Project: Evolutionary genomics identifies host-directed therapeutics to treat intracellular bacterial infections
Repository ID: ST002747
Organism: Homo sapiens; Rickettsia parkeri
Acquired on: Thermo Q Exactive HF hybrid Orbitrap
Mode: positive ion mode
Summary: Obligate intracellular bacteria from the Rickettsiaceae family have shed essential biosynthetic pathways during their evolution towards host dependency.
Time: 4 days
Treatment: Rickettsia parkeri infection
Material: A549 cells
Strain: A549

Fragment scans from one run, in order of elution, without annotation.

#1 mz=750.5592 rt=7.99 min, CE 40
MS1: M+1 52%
88.1128:1000 88.1263:15 102.1282:33 301.7931:13

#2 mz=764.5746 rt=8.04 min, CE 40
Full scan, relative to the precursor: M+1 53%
60.0817:86 85.1019:13 102.1283:1000

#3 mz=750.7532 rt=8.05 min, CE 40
88.1128:1000 89.1161:10 102.1284:87 262.2536:15

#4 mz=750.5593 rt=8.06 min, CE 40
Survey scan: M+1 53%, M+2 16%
88.1128:1000 102.1284:90 103.1315:11 262.2523:12

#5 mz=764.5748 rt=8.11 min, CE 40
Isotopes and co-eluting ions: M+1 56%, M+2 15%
60.0817:80 85.1020:16 102.1285:1000

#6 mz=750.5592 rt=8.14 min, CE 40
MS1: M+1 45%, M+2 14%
88.1128:1000 301.7849:11

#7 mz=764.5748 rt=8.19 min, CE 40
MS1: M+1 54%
60.0817:91 85.1020:15 102.1284:1000 301.7946:10

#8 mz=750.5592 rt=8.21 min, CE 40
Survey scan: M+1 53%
88.1129:1000

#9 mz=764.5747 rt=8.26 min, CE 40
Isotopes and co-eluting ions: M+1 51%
60.0817:86 102.1283:1000

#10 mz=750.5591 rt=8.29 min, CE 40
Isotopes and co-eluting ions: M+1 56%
88.1129:1000 88.1263:14 301.7926:12

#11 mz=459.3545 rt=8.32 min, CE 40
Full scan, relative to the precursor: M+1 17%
54.9089:27 56.0768:22 59.0613:1000 88.1130:30 96.0817:22 154.1223:34 301.7949:106 311.2895:28 341.2458:35

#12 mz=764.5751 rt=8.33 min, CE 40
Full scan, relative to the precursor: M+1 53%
60.0817:92 85.1021:14 88.1129:29 102.1284:1000

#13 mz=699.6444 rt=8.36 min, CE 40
50.8964:415 53.9353:405 67.0552:1000 69.0707:827 81.0708:658 83.0863:530 88.1125:674 95.0864:691 301.7784:592 419.2314:510 600.3644:498 631.5720:754

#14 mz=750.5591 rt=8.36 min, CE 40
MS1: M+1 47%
74.0974:24 88.1129:1000

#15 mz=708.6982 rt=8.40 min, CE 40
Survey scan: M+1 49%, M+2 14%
57.0708:17 59.0613:1000 74.0973:70 88.1127:11 301.8072:19 327.0784:30 383.1418:19 439.2051:31 495.2697:28 607.3907:31 663.4492:18

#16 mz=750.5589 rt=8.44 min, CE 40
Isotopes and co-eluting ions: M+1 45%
88.1129:1000

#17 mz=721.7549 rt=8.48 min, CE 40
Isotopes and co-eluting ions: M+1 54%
59.0613:31 81.0706:11 88.1129:1000 266.2846:18

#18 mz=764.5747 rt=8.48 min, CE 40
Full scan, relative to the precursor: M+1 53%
60.0817:87 85.1020:15 88.1129:17 102.1284:1000

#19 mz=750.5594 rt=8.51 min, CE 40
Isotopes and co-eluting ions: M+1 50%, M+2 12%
88.1129:1000 88.1261:12

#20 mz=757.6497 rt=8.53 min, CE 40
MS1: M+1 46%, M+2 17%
52.8058:11 53.8286:11 59.0613:1000 65.1053:13 80.8539:12 148.7742:14 171.5123:12 248.9455:13 301.7832:50 410.5806:13

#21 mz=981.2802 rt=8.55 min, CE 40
73.0478:649 91.0582:1000 149.0459:286 167.0560:440 221.0857:143 225.0442:365 239.0960:255 240.0967:140 281.0502:122 285.0099:195 299.0632:715 300.0627:316 301.7792:148 355.0694:468 359.0300:290 429.0900:298 430.0895:144 601.5247:122

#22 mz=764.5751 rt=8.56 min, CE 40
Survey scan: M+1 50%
60.0817:95 85.1019:13 88.1129:21 102.1284:1000

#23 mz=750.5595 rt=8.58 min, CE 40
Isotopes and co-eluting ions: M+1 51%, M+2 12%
88.1129:1000 88.1260:16

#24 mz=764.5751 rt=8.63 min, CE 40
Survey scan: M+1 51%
60.0817:87 85.1020:14 102.1284:1000

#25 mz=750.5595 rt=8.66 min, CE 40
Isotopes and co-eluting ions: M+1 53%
88.1129:1000 102.1288:14

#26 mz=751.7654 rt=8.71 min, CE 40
88.1129:1000 89.1161:88 102.1283:16 264.2691:27

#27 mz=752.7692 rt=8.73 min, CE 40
59.0614:35 88.1129:1000 89.1161:152 102.1282:15 264.2693:40 265.2722:19 301.7700:21 301.8115:28 419.3562:10 536.9854:12

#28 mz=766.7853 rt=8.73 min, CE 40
57.0711:13 60.0817:96 67.0553:17 82.0661:32 85.1021:27 88.1130:18 102.1284:1000 103.1318:195 104.1076:24 264.2696:89 265.2716:62 341.9375:10 400.7403:11 647.6534:35

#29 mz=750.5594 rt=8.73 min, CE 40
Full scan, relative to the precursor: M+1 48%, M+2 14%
88.1129:1000 102.1285:15

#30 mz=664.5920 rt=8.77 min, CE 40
55.0551:27 56.0504:44 57.0708:47 67.0551:45 69.0709:28 79.0551:38 81.0707:38 82.0660:179 93.0706:30 95.0863:30 96.0816:36 252.2690:72 264.2690:1000 278.2849:26 282.2797:100 552.3334:26 628.6400:27 646.6514:86

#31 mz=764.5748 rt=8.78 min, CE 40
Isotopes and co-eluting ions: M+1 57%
60.0817:93 85.1021:13 102.1284:1000

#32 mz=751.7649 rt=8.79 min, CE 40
88.1129:1000 89.1161:88 102.1283:17 264.2696:31

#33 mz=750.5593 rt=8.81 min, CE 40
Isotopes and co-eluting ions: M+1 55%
88.1129:1000 102.1286:22

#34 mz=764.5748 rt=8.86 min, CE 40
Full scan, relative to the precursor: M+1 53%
60.0817:92 85.1020:15 102.1284:1000

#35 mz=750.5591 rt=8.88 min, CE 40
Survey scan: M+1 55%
88.1129:1000

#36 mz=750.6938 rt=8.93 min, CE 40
88.1129:1000

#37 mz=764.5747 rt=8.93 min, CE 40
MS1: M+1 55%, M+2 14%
60.0816:90 85.1021:12 102.1283:1000

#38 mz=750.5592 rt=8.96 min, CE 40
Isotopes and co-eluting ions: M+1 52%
88.1129:1000 301.7874:11

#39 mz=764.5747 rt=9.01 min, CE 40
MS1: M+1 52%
60.0817:81 102.1284:1000

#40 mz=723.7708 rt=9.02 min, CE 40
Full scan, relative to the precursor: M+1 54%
69.0708:14 88.1129:1000 268.3007:21

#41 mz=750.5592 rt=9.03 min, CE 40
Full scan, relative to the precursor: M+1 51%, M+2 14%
88.1129:1000

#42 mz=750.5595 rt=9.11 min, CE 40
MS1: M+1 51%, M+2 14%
88.1129:1000 88.1263:12

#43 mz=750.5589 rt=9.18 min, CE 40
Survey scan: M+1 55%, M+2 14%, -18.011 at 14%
88.1129:1000 301.7836:12

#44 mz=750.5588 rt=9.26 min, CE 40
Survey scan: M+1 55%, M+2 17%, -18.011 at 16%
88.1129:1000

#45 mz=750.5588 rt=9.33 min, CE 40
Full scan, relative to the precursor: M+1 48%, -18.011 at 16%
88.1129:1000

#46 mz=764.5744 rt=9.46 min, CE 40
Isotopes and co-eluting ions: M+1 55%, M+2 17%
60.0817:88 85.1020:12 102.1284:1000 301.7892:12

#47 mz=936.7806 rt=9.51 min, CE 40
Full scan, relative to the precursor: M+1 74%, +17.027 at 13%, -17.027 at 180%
74.0974:1000 88.1129:55 102.1286:10 301.7875:16

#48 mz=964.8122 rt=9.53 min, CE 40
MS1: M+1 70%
85.1020:248 88.1128:30 102.1284:1000

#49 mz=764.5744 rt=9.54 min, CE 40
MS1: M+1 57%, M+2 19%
60.0817:85 102.1284:1000 301.7832:18

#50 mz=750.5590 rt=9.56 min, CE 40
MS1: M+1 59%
67.0552:10 88.1129:1000 339.2892:15

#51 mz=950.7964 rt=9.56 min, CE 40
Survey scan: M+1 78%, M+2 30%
71.0864:56 88.1128:1000 102.1282:11

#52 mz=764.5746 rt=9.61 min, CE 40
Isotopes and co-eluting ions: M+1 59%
60.0817:92 102.1284:1000 301.7817:22

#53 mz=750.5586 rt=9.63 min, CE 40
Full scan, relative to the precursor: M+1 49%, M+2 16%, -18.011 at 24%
88.1129:1000 301.7988:10

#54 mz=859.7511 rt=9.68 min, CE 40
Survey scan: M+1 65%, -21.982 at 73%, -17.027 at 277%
60.0819:496 69.0710:635 71.9925:346 301.7728:1000 301.8145:795

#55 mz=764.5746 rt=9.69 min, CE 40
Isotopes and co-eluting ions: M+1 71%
60.0817:87 85.1018:10 102.1283:1000 301.8031:12

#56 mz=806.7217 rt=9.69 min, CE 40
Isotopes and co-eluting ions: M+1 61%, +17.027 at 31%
57.0708:507 67.0553:1000 69.0708:618 79.0550:396 81.0706:688 83.0861:387 85.1025:327 88.1126:336 93.0710:398 95.0864:951 107.0867:293 109.1024:378 119.0863:341 184.0735:414 301.7872:323 503.3957:309 535.4708:545

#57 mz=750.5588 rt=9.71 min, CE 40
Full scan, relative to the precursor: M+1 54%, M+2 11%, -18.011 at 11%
88.1129:1000 88.1261:11 301.7822:12

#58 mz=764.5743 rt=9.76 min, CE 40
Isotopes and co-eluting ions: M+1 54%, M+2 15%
60.0817:91 102.1284:1000

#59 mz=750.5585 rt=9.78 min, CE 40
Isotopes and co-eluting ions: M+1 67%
88.1129:1000

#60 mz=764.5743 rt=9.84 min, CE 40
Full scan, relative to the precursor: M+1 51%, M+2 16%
60.0817:86 102.1284:1000 301.7880:13
